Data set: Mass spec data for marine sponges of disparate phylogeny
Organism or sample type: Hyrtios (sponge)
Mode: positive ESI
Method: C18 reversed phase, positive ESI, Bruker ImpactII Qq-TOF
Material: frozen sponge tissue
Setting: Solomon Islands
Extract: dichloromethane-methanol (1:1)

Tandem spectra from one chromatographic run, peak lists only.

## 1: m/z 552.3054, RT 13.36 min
ions = [(184.073, 10.0), (233.091, 9.8), (320.221, 18.3), (342.204, 17.4), (533.279, 22.4), (534.284, 8.8), (550.310, 6.8), (552.306, 100.0)]

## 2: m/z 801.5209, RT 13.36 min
ions = [(184.073, 9.8), (799.541, 46.3), (801.521, 100.0)]

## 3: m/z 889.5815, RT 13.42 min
ions = [(191.179, 12.8), (203.106, 5.8), (243.138, 6.8), (271.169, 7.0), (367.263, 61.6), (368.267, 15.5), (385.273, 100.0), (386.277, 25.3), (427.284, 8.8), (445.295, 7.7)]

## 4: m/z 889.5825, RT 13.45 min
ions = [(137.132, 6.3), (191.179, 14.3), (271.169, 7.5), (367.264, 61.6), (368.267, 15.6), (383.260, 5.6), (385.274, 100.0), (386.277, 29.2), (427.285, 7.3), (445.296, 13.6)]

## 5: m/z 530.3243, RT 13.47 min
ions = [(95.085, 4.0), (270.149, 4.0), (320.222, 100.0), (321.225, 18.8), (408.290, 16.9), (409.293, 3.5), (440.317, 5.7), (472.342, 3.8), (528.308, 4.5)]

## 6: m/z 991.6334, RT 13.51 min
ions = [(454.297, 4.6), (504.341, 8.9), (522.351, 4.3), (546.344, 7.8), (548.332, 12.9), (549.335, 5.0), (566.342, 100.0), (567.346, 37.3), (568.344, 9.4), (991.637, 20.0)]

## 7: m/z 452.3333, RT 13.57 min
ions = [(137.132, 3.8), (422.269, 5.9), (449.818, 4.2), (452.333, 100.0)]

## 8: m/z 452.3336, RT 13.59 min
ions = [(95.085, 2.6), (137.133, 3.0), (191.180, 2.6), (450.313, 2.8), (452.334, 100.0)]

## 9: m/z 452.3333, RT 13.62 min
ions = [(191.179, 4.7), (452.334, 100.0)]

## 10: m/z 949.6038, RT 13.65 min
ions = [(365.247, 100.0), (366.251, 26.0), (383.258, 90.4), (384.261, 24.4), (397.274, 20.7), (398.277, 5.6), (415.284, 19.9), (416.287, 5.8), (474.322, 6.1), (475.307, 7.6)]

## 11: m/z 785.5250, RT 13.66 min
ions = [(184.073, 10.1), (783.509, 2.4), (785.525, 100.0)]

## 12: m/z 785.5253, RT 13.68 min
ions = [(184.073, 5.9), (783.509, 1.3), (785.525, 100.0)]

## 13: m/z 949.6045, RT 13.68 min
ions = [(365.247, 100.0), (366.251, 27.0), (383.258, 90.6), (384.261, 22.6), (397.273, 20.3), (398.277, 6.2), (415.284, 19.9), (416.288, 5.9), (474.321, 7.5), (475.307, 7.2)]

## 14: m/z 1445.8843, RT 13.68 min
ions = [(365.247, 1.5), (383.258, 3.9), (384.262, 1.3), (492.332, 2.0), (497.287, 100.0), (498.291, 30.2), (499.294, 5.2), (971.585, 15.1), (972.590, 9.2), (973.593, 2.9)]

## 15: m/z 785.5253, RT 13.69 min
ions = [(184.074, 5.7), (783.510, 1.7), (785.527, 100.0)]

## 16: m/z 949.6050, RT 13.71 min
ions = [(337.254, 6.1), (365.248, 100.0), (366.251, 25.9), (383.258, 91.9), (384.262, 21.5), (397.274, 20.4), (398.278, 6.4), (415.285, 19.4), (474.322, 7.2), (475.309, 7.1)]

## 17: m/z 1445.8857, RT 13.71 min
ions = [(365.249, 1.3), (383.259, 4.3), (384.262, 1.6), (492.332, 1.8), (497.288, 100.0), (498.292, 28.3), (499.295, 4.9), (971.588, 15.5), (972.591, 9.6), (973.594, 3.1)]

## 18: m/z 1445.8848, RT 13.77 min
ions = [(365.249, 1.3), (383.258, 4.1), (397.274, 1.2), (492.333, 1.6), (497.287, 100.0), (498.291, 30.2), (499.294, 6.1), (971.586, 13.2), (972.588, 9.8), (973.592, 2.8)]

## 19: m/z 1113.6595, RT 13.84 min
ions = [(422.269, 5.2), (423.272, 3.5), (492.309, 6.4), (493.313, 2.2), (536.299, 3.0), (546.342, 2.7), (568.325, 100.0), (569.328, 32.6), (570.331, 5.6), (1113.661, 11.7)]

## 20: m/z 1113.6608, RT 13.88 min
ions = [(422.269, 5.4), (423.273, 2.7), (492.309, 6.0), (536.298, 3.4), (546.341, 2.5), (566.335, 2.7), (568.325, 100.0), (569.328, 32.7), (570.330, 5.7), (1113.661, 12.0)]

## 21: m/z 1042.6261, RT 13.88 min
ions = [(422.269, 22.0), (423.273, 9.4), (454.295, 7.9), (492.308, 8.5), (546.344, 3.6), (547.344, 4.6), (568.325, 100.0), (569.328, 32.1), (570.331, 6.4), (1042.625, 5.6)]

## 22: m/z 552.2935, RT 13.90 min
ions = [(492.273, 5.1), (533.278, 10.9), (552.293, 100.0)]

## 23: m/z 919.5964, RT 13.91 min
ions = [(180.102, 14.8), (365.247, 23.1), (367.263, 59.6), (368.266, 14.7), (383.258, 37.0), (385.273, 26.1), (426.300, 27.5), (445.294, 100.0), (446.298, 28.7), (448.282, 42.0)]

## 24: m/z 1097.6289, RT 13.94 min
ions = [(422.268, 5.7), (423.272, 3.8), (492.308, 7.0), (536.298, 4.3), (546.343, 3.6), (566.336, 3.6), (568.325, 100.0), (569.327, 36.6), (570.331, 6.9), (1097.629, 11.4)]

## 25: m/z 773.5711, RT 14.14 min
ions = [(184.073, 31.1), (219.137, 4.1), (231.138, 8.4), (245.154, 7.0), (259.169, 3.8), (369.279, 49.8), (370.282, 14.9), (387.289, 100.0), (388.292, 22.4), (771.544, 5.4)]

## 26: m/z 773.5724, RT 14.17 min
ions = [(184.073, 51.7), (231.137, 6.7), (245.153, 8.2), (287.200, 5.4), (369.279, 49.8), (370.283, 12.8), (387.289, 100.0), (388.292, 25.9), (771.544, 7.7)]

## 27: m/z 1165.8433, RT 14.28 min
ions = [(191.179, 43.4), (351.268, 95.2), (352.271, 23.1), (369.279, 96.9), (370.282, 27.6), (429.300, 55.4), (719.539, 41.4), (737.550, 77.2), (738.554, 38.4), (1165.844, 100.0)]

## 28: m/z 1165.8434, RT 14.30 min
ions = [(191.179, 40.0), (351.268, 89.7), (352.273, 23.2), (369.279, 100.0), (370.283, 28.3), (429.300, 57.6), (719.541, 34.7), (737.551, 68.8), (738.556, 33.6), (1165.845, 99.5)]

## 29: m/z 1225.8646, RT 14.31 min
ions = [(191.179, 22.2), (351.268, 69.7), (352.272, 17.5), (369.279, 100.0), (370.282, 25.2), (429.300, 33.5), (737.551, 16.8), (797.573, 24.3), (1165.846, 14.1), (1225.867, 15.8)]

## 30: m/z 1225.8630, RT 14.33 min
ions = [(191.179, 23.6), (351.268, 74.9), (352.272, 20.0), (369.279, 100.0), (370.282, 25.1), (429.300, 35.8), (737.550, 15.0), (779.562, 19.2), (797.572, 24.3), (1225.867, 14.7)]

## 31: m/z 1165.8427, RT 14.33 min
ions = [(191.179, 41.2), (351.269, 88.5), (352.272, 25.2), (369.279, 100.0), (370.282, 27.5), (429.300, 56.2), (719.541, 32.6), (737.552, 63.5), (738.555, 35.5), (1165.845, 89.6)]

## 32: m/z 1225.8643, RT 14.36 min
ions = [(191.179, 22.7), (351.268, 74.9), (352.272, 18.6), (369.278, 100.0), (370.282, 26.6), (429.300, 32.0), (737.550, 13.7), (779.561, 17.8), (797.572, 20.2), (1225.864, 13.4)]

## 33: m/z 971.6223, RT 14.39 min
ions = [(369.278, 16.2), (391.261, 43.7), (392.264, 11.5), (401.305, 15.1), (423.287, 23.8), (451.282, 13.6), (483.308, 22.9), (511.302, 100.0), (512.306, 30.4), (971.622, 13.3)]

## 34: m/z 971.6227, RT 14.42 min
ions = [(369.278, 15.4), (391.261, 40.2), (392.264, 11.1), (401.305, 16.7), (423.287, 26.3), (451.282, 12.9), (483.308, 23.9), (511.302, 100.0), (512.305, 31.4), (971.620, 12.7)]

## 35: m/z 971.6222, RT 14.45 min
ions = [(367.263, 37.6), (369.278, 16.5), (391.261, 39.8), (401.305, 19.9), (423.286, 35.1), (427.284, 28.8), (483.308, 39.2), (509.287, 52.5), (511.302, 100.0), (512.306, 29.8)]

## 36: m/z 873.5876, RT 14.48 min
ions = [(191.179, 6.2), (351.268, 31.3), (352.272, 7.9), (369.279, 100.0), (370.282, 27.2), (387.289, 52.3), (388.293, 14.6), (423.288, 8.4), (483.308, 15.4), (484.312, 8.0)]

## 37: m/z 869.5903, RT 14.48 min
ions = [(351.269, 36.1), (369.279, 100.0), (370.283, 15.7), (383.294, 10.6), (387.289, 52.2), (401.305, 28.6), (423.287, 54.0), (424.290, 14.1), (483.308, 99.5), (484.312, 31.6)]

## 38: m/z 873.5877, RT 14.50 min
ions = [(191.179, 6.8), (351.268, 30.5), (352.272, 8.4), (369.279, 100.0), (370.283, 26.4), (387.290, 54.3), (388.293, 13.7), (423.287, 9.8), (483.308, 19.8), (484.312, 9.9)]

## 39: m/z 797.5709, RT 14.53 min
ions = [(184.073, 12.2), (191.179, 9.4), (351.268, 34.1), (352.272, 9.1), (369.279, 17.0), (409.271, 100.0), (410.275, 27.9), (411.283, 5.8), (737.551, 9.3), (797.572, 16.4)]

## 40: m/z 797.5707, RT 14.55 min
ions = [(184.073, 30.9), (191.179, 12.3), (351.268, 36.8), (352.272, 11.1), (369.278, 24.1), (409.271, 100.0), (410.274, 25.6), (719.539, 7.7), (737.550, 12.2), (797.569, 21.1)]

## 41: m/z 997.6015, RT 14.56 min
ions = [(351.268, 4.0), (369.278, 7.1), (391.260, 16.2), (392.263, 3.9), (451.282, 5.7), (509.287, 100.0), (510.290, 30.2), (511.301, 50.8), (512.306, 14.1), (513.310, 2.9)]

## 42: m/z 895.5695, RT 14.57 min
ions = [(351.268, 4.9), (369.279, 3.2), (391.260, 5.9), (409.271, 3.6), (410.305, 3.0), (411.290, 3.3), (509.287, 100.0), (510.290, 30.1), (511.301, 22.8), (512.305, 5.3)]

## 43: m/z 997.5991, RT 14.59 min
ions = [(351.268, 3.6), (369.278, 7.2), (391.260, 15.8), (392.263, 3.6), (451.281, 5.3), (509.286, 100.0), (510.290, 30.9), (511.301, 48.8), (512.305, 12.7), (513.313, 3.5)]

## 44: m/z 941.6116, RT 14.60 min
ions = [(369.278, 12.5), (391.260, 14.7), (401.305, 15.2), (455.312, 100.0), (456.316, 28.2), (509.286, 90.5), (510.290, 29.7), (511.301, 44.3), (863.591, 19.7), (864.595, 13.1)]

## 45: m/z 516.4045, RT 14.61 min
ions = [(382.272, 7.3), (436.284, 8.8), (440.315, 34.9), (441.319, 16.1), (452.351, 100.0), (453.355, 28.6), (466.367, 13.1), (484.377, 22.4), (513.376, 13.2), (516.404, 53.1)]

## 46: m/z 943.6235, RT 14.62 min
ions = [(369.278, 13.8), (391.260, 30.6), (455.313, 100.0), (456.316, 28.0), (509.287, 84.3), (510.290, 27.6), (511.301, 95.3), (512.306, 28.8), (864.595, 34.0), (865.599, 14.4)]

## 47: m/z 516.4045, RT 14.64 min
ions = [(440.316, 50.4), (441.318, 21.2), (452.352, 100.0), (453.355, 31.4), (466.366, 8.6), (484.378, 23.2), (485.382, 6.3), (513.377, 20.3), (514.379, 7.4), (516.404, 45.8)]

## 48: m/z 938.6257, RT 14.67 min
ions = [(369.279, 12.0), (391.262, 9.9), (438.301, 39.2), (439.304, 10.9), (455.314, 11.3), (509.288, 34.4), (511.303, 30.8), (863.594, 100.0), (864.597, 62.3), (865.602, 19.7)]

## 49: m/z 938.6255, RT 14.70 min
ions = [(191.180, 7.2), (369.280, 9.6), (391.262, 8.3), (438.301, 37.3), (439.304, 10.6), (509.289, 22.7), (511.304, 27.0), (863.595, 100.0), (864.599, 59.7), (865.602, 18.9)]

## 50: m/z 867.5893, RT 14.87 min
ions = [(191.179, 15.3), (245.226, 10.2), (438.300, 8.8), (605.358, 10.0), (849.577, 44.7), (850.581, 26.0), (851.584, 7.3), (863.591, 7.2), (864.595, 9.6), (867.587, 100.0)]

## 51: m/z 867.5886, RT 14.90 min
ions = [(191.179, 14.2), (245.226, 10.8), (438.300, 10.3), (605.357, 9.0), (849.578, 45.8), (850.580, 24.1), (851.586, 7.7), (863.592, 8.4), (864.595, 8.9), (867.588, 100.0)]

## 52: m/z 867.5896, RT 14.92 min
ions = [(191.179, 16.8), (245.227, 9.7), (438.301, 14.1), (605.359, 10.8), (849.579, 47.0), (850.582, 29.3), (851.585, 9.1), (863.590, 10.8), (864.596, 12.2), (867.589, 100.0)]

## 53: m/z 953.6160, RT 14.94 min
ions = [(369.280, 7.9), (370.283, 4.7), (391.261, 13.3), (451.282, 100.0), (452.285, 27.3), (469.293, 6.7), (524.335, 19.9), (525.321, 27.3), (526.322, 9.5), (953.614, 8.2)]

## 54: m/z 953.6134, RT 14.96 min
ions = [(369.278, 6.9), (370.282, 3.8), (391.260, 9.6), (451.281, 100.0), (452.285, 29.3), (453.289, 4.9), (524.334, 19.3), (525.320, 21.6), (526.323, 6.8), (953.612, 8.4)]

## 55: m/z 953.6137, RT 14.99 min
ions = [(369.278, 7.1), (370.281, 4.0), (391.260, 11.2), (451.281, 100.0), (452.284, 29.1), (453.287, 4.7), (524.334, 17.8), (525.320, 23.5), (526.322, 7.4), (953.612, 7.8)]

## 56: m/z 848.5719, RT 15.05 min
ions = [(184.074, 16.7), (369.279, 6.0), (451.282, 10.7), (845.582, 4.2), (848.572, 100.0)]

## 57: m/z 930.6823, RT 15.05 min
ions = [(369.279, 7.7), (415.285, 2.6), (429.300, 2.5), (451.282, 3.0), (452.352, 12.3), (453.355, 4.6), (484.380, 2.3), (502.389, 100.0), (503.393, 32.3), (504.394, 5.4)]

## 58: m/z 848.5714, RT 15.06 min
ions = [(184.073, 14.8), (369.281, 4.9), (451.282, 7.2), (845.573, 4.2), (846.586, 3.9), (848.572, 100.0)]

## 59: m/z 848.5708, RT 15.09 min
ions = [(184.073, 9.3), (369.280, 2.1), (451.283, 4.6), (845.581, 2.5), (848.571, 100.0)]

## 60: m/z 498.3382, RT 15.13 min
ions = [(95.086, 22.8), (109.101, 21.4), (121.101, 15.9), (137.132, 24.6), (191.179, 34.7), (196.116, 26.0), (423.288, 26.3), (452.352, 31.6), (496.435, 15.8), (498.339, 100.0)]
